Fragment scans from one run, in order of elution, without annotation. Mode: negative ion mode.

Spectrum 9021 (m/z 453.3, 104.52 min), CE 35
strong (>30%): 407.3
medium (5-30%): 435.1
weak (<5%): 200.9

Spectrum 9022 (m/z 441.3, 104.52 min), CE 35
strong (>30%): 367.2 373.2 383.2 394.7 397.5 405.4 422.3 423.4
medium (5-30%): 381.4 403.3

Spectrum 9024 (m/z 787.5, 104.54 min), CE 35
strong (>30%): 456.3 457.3
medium (5-30%): 455.3 750.5 751.5
weak (<5%): 441.3 454.3 699.6 748.5 749.5

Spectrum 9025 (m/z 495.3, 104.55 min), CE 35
strong (>30%): 431.0 459.2 477.4 479.4
medium (5-30%): 437.4 451.5 457.3 478.5 480.4 495.4

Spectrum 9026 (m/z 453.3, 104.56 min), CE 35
strong (>30%): 407.3
weak (<5%): 200.8 395.7 434.9 435.5

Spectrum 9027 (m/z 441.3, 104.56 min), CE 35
strong (>30%): 283.3 372.8 380.0 383.3 394.4 397.1 403.2 405.4 422.4 423.3

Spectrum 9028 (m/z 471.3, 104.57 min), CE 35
strong (>30%): 149.0 399.5 427.4 435.2 453.4 455.5
medium (5-30%): 412.1 417.1 452.6 456.4

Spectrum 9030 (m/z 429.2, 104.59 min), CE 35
strong (>30%): 339.3 341.3 410.9 411.6
medium (5-30%): 158.9 263.4 357.3 375.4 393.3 414.5

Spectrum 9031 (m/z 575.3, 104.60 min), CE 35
strong (>30%): 519.5 520.5 521.5
medium (5-30%): 539.1
weak (<5%): 461.6 507.6 531.2 537.3 556.5 557.6

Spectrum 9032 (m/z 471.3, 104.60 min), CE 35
strong (>30%): 149.0 427.3 452.4 453.5
medium (5-30%): 285.5 383.2 387.3 399.4 417.0 455.3

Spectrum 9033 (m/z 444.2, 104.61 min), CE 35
strong (>30%): 382.6 387.5 388.4 399.6 408.5
medium (5-30%): 355.1 356.4 400.7 425.4 426.4

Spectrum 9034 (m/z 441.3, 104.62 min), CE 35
strong (>30%): 379.4 381.4 383.3 405.4 422.7 423.4
medium (5-30%): 373.3 395.7 397.4 403.4

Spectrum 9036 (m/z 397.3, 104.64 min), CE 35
strong (>30%): 325.4 337.3 339.3 343.2
medium (5-30%): 259.1 329.5 335.5 353.3 378.8 379.4

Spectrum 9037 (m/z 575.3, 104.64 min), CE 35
strong (>30%): 519.4 520.4 521.4
weak (<5%): 461.5 528.6 529.4 530.9 537.2 538.8 557.2

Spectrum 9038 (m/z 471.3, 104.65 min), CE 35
strong (>30%): 149.1 399.4 427.3 455.4
medium (5-30%): 383.2 389.4 417.0 435.2 453.0 453.6

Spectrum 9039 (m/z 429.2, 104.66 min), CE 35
strong (>30%): 339.4 341.4 357.4 393.2 411.3
medium (5-30%): 263.4 343.2 369.4 371.0 384.9

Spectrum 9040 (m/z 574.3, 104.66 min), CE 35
strong (>30%): 519.5 520.5
weak (<5%): 517.4 530.2 537.1 538.5 555.5 556.5

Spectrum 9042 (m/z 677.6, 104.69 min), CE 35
strong (>30%): 623.7 641.7 659.9
medium (5-30%): 591.6 596.1 615.7 633.3 633.9 639.4 640.8

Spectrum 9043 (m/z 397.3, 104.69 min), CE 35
strong (>30%): 325.4 339.2 343.3
medium (5-30%): 312.6 335.4 351.4 353.3 361.1 379.3
weak (<5%): 268.8

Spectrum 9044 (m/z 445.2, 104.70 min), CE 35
strong (>30%): 355.0 381.2 401.4 407.2
medium (5-30%): 283.1 335.3 353.4 388.6 390.1 427.2

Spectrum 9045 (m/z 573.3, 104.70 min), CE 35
strong (>30%): 519.5 520.4
weak (<5%): 537.7 555.5

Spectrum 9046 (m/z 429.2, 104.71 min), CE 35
strong (>30%): 327.3 339.4 341.4 411.4
medium (5-30%): 323.1 343.3 357.3 369.2 393.4 414.4

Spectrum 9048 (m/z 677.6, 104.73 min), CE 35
strong (>30%): 615.8 633.5 641.5 659.7
medium (5-30%): 431.1 507.4 608.1 623.5 647.9 660.6

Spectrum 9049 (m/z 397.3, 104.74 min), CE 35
strong (>30%): 325.4 339.3 343.4
medium (5-30%): 312.2 335.4 337.4 351.4 353.4 379.4
weak (<5%): 378.5

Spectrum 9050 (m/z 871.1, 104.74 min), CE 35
strong (>30%): 299.1 357.2 373.1
medium (5-30%): 540.2 659.6 791.8 811.6 815.5 829.7 852.5

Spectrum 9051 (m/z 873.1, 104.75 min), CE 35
strong (>30%): 357.0 373.0 758.8 804.1 829.0
medium (5-30%): 299.1 300.0 375.0 692.2 815.9

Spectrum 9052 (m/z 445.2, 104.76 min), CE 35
strong (>30%): 355.2 380.9 427.3
medium (5-30%): 209.0 283.1 353.3 389.3 401.5 413.2 426.2

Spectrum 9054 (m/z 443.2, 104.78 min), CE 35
strong (>30%): 353.3 387.3 399.4 407.4
medium (5-30%): 325.3 335.2 337.3 383.2 389.3 425.3

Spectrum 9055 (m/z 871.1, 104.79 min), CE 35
strong (>30%): 299.1 357.0 373.0
medium (5-30%): 283.0 658.2 687.2 798.7 799.7 825.6 853.5

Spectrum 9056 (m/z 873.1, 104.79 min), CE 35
strong (>30%): 298.9 300.2 357.2 359.1 373.1 374.1 375.0 804.3
medium (5-30%): 301.1 758.8

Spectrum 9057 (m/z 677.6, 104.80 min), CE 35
strong (>30%): 612.9 615.8 623.5 639.5 641.5 659.6
medium (5-30%): 603.2 605.5 631.2 633.6

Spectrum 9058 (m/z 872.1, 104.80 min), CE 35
strong (>30%): 299.3 357.2 373.1 374.1
medium (5-30%): 266.9 300.3 397.6 446.6 473.3 825.8

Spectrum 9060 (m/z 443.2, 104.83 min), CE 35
strong (>30%): 353.4 387.3 388.4 399.2 407.3
medium (5-30%): 337.1 383.3 385.4 424.9 425.7

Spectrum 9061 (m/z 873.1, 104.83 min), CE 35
strong (>30%): 299.1 357.0 373.1 373.9 375.1 804.4
medium (5-30%): 297.0 300.1 301.2 359.0

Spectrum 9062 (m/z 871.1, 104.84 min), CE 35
strong (>30%): 299.1 357.1 373.1
medium (5-30%): 266.9 283.3 341.1 446.9 599.4 785.4 802.6

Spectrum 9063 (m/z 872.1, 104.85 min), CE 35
strong (>30%): 283.2 299.1 357.2 358.0 373.0 853.6
medium (5-30%): 284.1 297.1 299.9 374.1

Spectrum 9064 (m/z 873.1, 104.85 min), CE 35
strong (>30%): 299.0 300.2 357.2 359.2 373.2 374.2 375.2 609.8 805.3 856.3

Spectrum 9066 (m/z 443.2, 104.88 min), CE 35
strong (>30%): 353.3 355.1 387.4 399.5 407.4 424.7
medium (5-30%): 277.3 326.9 335.3 425.5

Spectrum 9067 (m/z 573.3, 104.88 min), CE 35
strong (>30%): 519.5
weak (<5%): 505.1 534.8 536.1

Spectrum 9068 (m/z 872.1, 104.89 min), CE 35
strong (>30%): 299.1 357.1 373.1 827.6
medium (5-30%): 283.0 300.1 341.1 358.2 374.0 647.7

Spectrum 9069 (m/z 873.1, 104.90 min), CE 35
strong (>30%): 284.2 299.1 300.0 357.1 372.9 446.7 722.0 805.3 811.9 830.3

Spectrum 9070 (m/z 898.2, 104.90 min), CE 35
strong (>30%): 584.4 679.3 811.7 826.9 854.9 861.0 861.8 862.6
medium (5-30%): 487.6 732.0

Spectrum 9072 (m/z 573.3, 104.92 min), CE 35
strong (>30%): 519.5
weak (<5%): 536.6 537.3 555.5

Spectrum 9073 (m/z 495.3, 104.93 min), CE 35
strong (>30%): 431.1 433.5 457.3 458.2 459.3 476.6 477.5 478.4 479.4 495.3

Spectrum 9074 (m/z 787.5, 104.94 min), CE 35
strong (>30%): 456.2 457.2
medium (5-30%): 441.3 454.2 455.4 748.6 749.5 750.4 751.4
weak (<5%): 442.3

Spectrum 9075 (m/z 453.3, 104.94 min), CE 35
strong (>30%): 407.3
medium (5-30%): 435.3
weak (<5%): 200.9 391.5 395.5 409.5 415.3 434.6 439.1

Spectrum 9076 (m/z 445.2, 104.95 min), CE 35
strong (>30%): 353.2 355.0 381.1 388.3 409.0 427.4
medium (5-30%): 328.8 356.1 401.4 407.4

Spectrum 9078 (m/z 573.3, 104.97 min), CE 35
strong (>30%): 519.5
weak (<5%): 536.4 537.3 555.7

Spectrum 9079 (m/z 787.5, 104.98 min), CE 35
strong (>30%): 456.2 457.3
medium (5-30%): 454.2 455.4 749.6 750.5 751.6
weak (<5%): 441.2 748.5

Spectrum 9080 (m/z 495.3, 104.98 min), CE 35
strong (>30%): 431.1 451.4 457.3 459.4 477.5 478.7 479.4 495.3
medium (5-30%): 476.7 480.4

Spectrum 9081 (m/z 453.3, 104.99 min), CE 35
strong (>30%): 407.4
weak (<5%): 200.8 390.4 391.6 393.3 408.4 415.3 417.3 434.9 435.5

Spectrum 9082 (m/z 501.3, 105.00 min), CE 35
strong (>30%): 389.4 447.2 483.2
medium (5-30%): 179.1 455.2 459.6 465.3
weak (<5%): 457.4 458.3 473.3

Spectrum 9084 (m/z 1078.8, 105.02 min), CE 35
strong (>30%): 749.5 750.6
medium (5-30%): 748.7 1062.6 1074.6
weak (<5%): 495.4 858.2 1064.6

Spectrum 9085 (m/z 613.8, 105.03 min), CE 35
strong (>30%): 540.3 567.1 569.3
medium (5-30%): 523.2

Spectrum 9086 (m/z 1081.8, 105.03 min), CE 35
strong (>30%): 750.5 751.5
medium (5-30%): 625.4 829.8 935.1 991.8 1037.3 1052.2 1065.8
weak (<5%): 990.5

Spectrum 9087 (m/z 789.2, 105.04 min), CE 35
strong (>30%): 742.4 750.5 768.9
medium (5-30%): 535.4 642.9 699.8 746.4 747.2 766.5 773.9

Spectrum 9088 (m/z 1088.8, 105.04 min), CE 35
strong (>30%): 758.4 1042.8 1043.6
medium (5-30%): 713.5 759.7 776.3 945.2 1015.4
weak (<5%): 1045.9 1054.0

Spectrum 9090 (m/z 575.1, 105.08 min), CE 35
strong (>30%): 531.1
medium (5-30%): 501.1
weak (<5%): 429.3 457.3 487.2 519.2 529.6

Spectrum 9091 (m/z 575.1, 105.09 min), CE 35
strong (>30%): 531.1 532.1
medium (5-30%): 501.2 502.2
weak (<5%): 429.3 457.3 487.0 519.2 520.2

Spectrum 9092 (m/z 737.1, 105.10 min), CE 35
strong (>30%): 591.1
medium (5-30%): 647.0
weak (<5%): 547.3 592.1 663.1 663.7 690.8

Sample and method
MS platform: LTQ-FT (Thermo Fisher Scientific)
Sample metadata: a blank or control run
Title: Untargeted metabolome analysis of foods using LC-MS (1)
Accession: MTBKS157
